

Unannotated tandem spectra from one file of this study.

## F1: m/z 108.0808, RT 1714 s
MAJOR (25-100%): [93.0573 108.0807]
